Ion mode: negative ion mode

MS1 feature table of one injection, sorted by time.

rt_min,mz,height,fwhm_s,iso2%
18.55,303.872,4.1e0,3,-
18.55,185.881,3.0e0,3,-
18.57,421.800,4.1e0,4,-
18.57,129.933,4.1e0,4,-
18.58,731.577,2.0e0,4,-
18.59,352.862,1.1e1,5,-
18.59,365.809,4.1e0,5,-
18.60,183.019,1.5e1,9,-
18.60,116.933,1.5e1,10,-
18.60,152.896,1.5e1,11,-
18.62,116.928,1.2e1,4,-
18.63,165.910,3.0e0,3,-
18.64,335.800,3.0e0,3,-
18.64,134.862,3.0e0,7,-
18.64,147.945,3.0e0,4,-
18.65,542.708,3.0e0,5,-
18.65,218.875,1.7e1,4,-
18.66,570.734,1.0e1,5,-
18.66,150.914,9.4e0,4,-
18.66,151.924,4.1e0,4,-
18.66,501.725,3.0e0,4,-
18.67,263.871,2.4e1,5,-
18.67,103.921,1.3e1,6,-
18.67,134.867,7.5e0,9,-
18.67,219.881,6.1e0,7,-
18.68,118.947,6.1e0,2,-
18.69,183.021,1.4e1,7,-
18.69,101.945,6.1e0,7,-
18.69,340.853,3.0e0,4,-
18.69,191.925,2.0e0,3,-
18.70,494.794,2.5e0,5,-
18.71,134.991,1.4e1,7,-
18.71,159.888,6.1e0,3,-
18.71,408.798,5.1e0,5,-
18.71,332.807,3.0e0,3,-
18.71,116.927,1.1e1,5,-
18.72,352.852,1.5e1,4,-
18.72,197.893,2.0e0,5,-
18.73,134.987,1.3e1,7,-
18.73,112.983,2.0e0,7,-
18.75,164.900,7.5e0,4,-
18.76,693.599,3.0e0,3,-
18.76,156.902,7.1e0,3,-
18.76,512.748,4.1e0,2,-
18.76,456.752,2.0e0,4,-
18.77,118.996,9.1e0,3,-
18.78,262.862,1.5e1,3,-
18.78,627.698,2.0e0,4,-
18.79,136.910,5.1e0,7,-
18.80,103.921,1.4e1,4,-
18.81,229.021,7.1e0,5,-
18.82,160.895,1.0e1,4,-
18.82,115.920,4.1e0,6,-
18.82,152.904,1.1e1,5,-
18.82,159.890,9.1e0,7,-
18.83,323.907,3.0e0,7,-
18.83,135.907,3.0e0,3,-
18.84,151.926,4.1e0,5,-
18.84,239.904,3.0e0,4,-
18.85,162.983,1.2e1,5,-
18.85,143.898,3.0e0,4,-
18.86,118.993,1.2e1,5,-
18.86,150.917,9.1e0,10,-
18.86,117.943,5.1e0,4,-
18.87,103.925,1.4e1,5,-
18.87,463.723,3.0e0,4,-
18.87,162.897,1.3e1,7,-
18.87,105.934,5.1e0,8,-
18.88,159.897,8.1e0,4,-
18.88,619.701,4.1e0,5,-
18.90,235.932,4.1e0,7,-
18.91,263.868,1.4e1,4,-
18.91,521.717,2.0e0,5,-
18.92,102.947,3.8e1,4,-
18.92,116.930,1.8e1,12,-
18.92,162.985,1.8e1,5,-
18.92,118.993,1.3e1,2,-
18.92,118.941,4.1e0,4,-
18.93,295.848,3.0e0,4,-
18.93,570.717,6.1e0,4,-
18.96,178.982,1.1e1,5,-
18.96,115.921,6.1e0,2,-
18.97,217.862,1.7e1,6,-
18.97,262.861,1.5e1,6,-
18.97,261.856,3.0e0,5,-
18.98,162.980,1.6e1,5,-
18.98,152.899,1.1e1,2,-
18.98,146.896,9.2e0,7,-
18.98,171.882,3.0e0,3,-
18.98,274.868,2.0e0,5,-
18.98,469.806,8.1e0,3,-
18.99,150.911,5.1e0,4,-
18.99,105.942,3.0e0,3,-
18.99,423.764,2.0e0,3,-
19.00,134.992,1.5e1,6,-
19.00,128.929,4.1e0,4,-
19.00,582.736,3.0e0,3,-
19.01,190.930,2.8e1,16,-
19.01,128.925,4.1e0,6,-
19.02,161.894,9.1e0,5,-
19.02,278.898,5.1e0,3,-
19.02,340.835,4.1e0,4,-
19.02,333.802,4.1e0,3,-
19.03,148.908,8.1e0,3,-
19.03,278.858,4.1e0,5,-
19.04,105.937,5.1e0,5,-
19.04,162.934,3.0e0,5,-
19.05,262.866,1.2e1,5,-
19.05,100.933,7.1e0,7,-
19.05,100.958,5.1e0,5,-
19.05,351.852,2.0e0,5,-
19.06,146.940,2.5e1,8,-
19.07,134.986,1.3e1,14,-
19.07,164.901,8.1e0,6,-
19.08,136.910,4.1e0,5,-
19.09,118.999,9.1e0,6,-
19.09,150.911,4.1e0,4,-
19.09,112.980,3.0e0,4,-
19.09,571.717,3.0e0,4,-
19.09,143.902,3.0e0,4,-
19.10,103.920,1.3e1,5,-
19.10,160.898,1.2e1,6,-
19.11,334.785,3.6e0,4,-
19.12,183.018,2.1e1,13,-
19.12,440.836,5.0e0,2,-
19.13,352.851,1.1e1,2,-
19.13,132.872,3.0e0,5,-
19.14,116.930,1.4e1,7,-
19.15,162.906,1.2e1,6,-
19.15,178.981,1.0e1,5,-
19.15,456.746,4.1e0,4,-
19.15,147.894,4.1e0,4,-
19.15,173.876,1.7e1,11,-
19.15,145.931,1.0e1,6,-
19.15,159.890,6.1e0,3,-
19.15,180.983,5.1e0,5,-
19.16,102.949,3.0e1,7,-
19.17,173.872,2.1e1,6,-
19.17,171.873,3.0e0,4,-
19.17,151.922,3.0e0,3,-
19.19,210.952,7.1e0,4,-
19.19,146.890,5.1e0,5,-
19.19,122.897,3.0e0,4,-
19.20,117.929,5.0e0,6,-
19.20,195.926,4.1e0,4,-
19.20,159.897,1.0e1,5,-
19.20,156.893,1.0e1,9,-
19.20,161.894,6.1e0,4,-
19.21,613.669,3.0e0,5,-
19.22,134.990,1.9e1,3,-
19.22,218.872,1.3e1,4,-
19.23,178.981,1.1e1,4,-
19.24,570.714,5.1e0,3,-
19.25,105.936,7.9e0,5,-
19.26,162.898,1.3e1,4,-
19.26,128.925,6.6e0,3,-
19.26,164.895,6.1e0,3,-
19.26,132.868,3.0e0,6,-
19.27,190.928,2.4e1,7,-
19.27,138.008,3.0e0,6,-
19.28,115.923,5.1e0,5,-
19.29,145.932,8.1e0,4,-
19.30,158.897,9.1e0,6,-
19.31,118.992,1.2e1,11,-
19.31,498.728,2.0e0,4,-
19.31,134.988,1.2e1,3,-
19.32,105.939,6.1e0,5,-
19.32,150.922,4.1e0,9,-
19.34,150.914,5.1e0,4,-
19.36,146.891,8.1e0,8,-
19.36,159.890,8.3e0,6,-
19.36,174.882,7.1e0,5,-
19.36,182.958,5.1e0,3,-
19.36,178.865,2.0e0,4,-
19.37,144.895,4.1e0,3,-
19.38,210.950,6.1e0,5,-
19.39,229.027,7.1e0,7,-
19.40,173.875,2.3e1,7,-
19.40,160.903,1.2e1,3,-
19.40,150.922,4.1e0,9,-
19.41,161.894,6.7e0,4,-
19.41,429.825,5.1e0,3,-
19.41,138.914,3.0e0,5,-
19.42,117.937,6.1e0,3,-
19.42,143.897,6.1e0,3,-
19.42,128.926,2.0e0,6,-
19.42,134.871,6.6e0,9,-
19.43,235.924,7.1e0,4,-
19.43,351.794,3.0e0,3,-
19.44,175.868,3.0e0,4,-
19.45,138.914,3.0e0,5,-
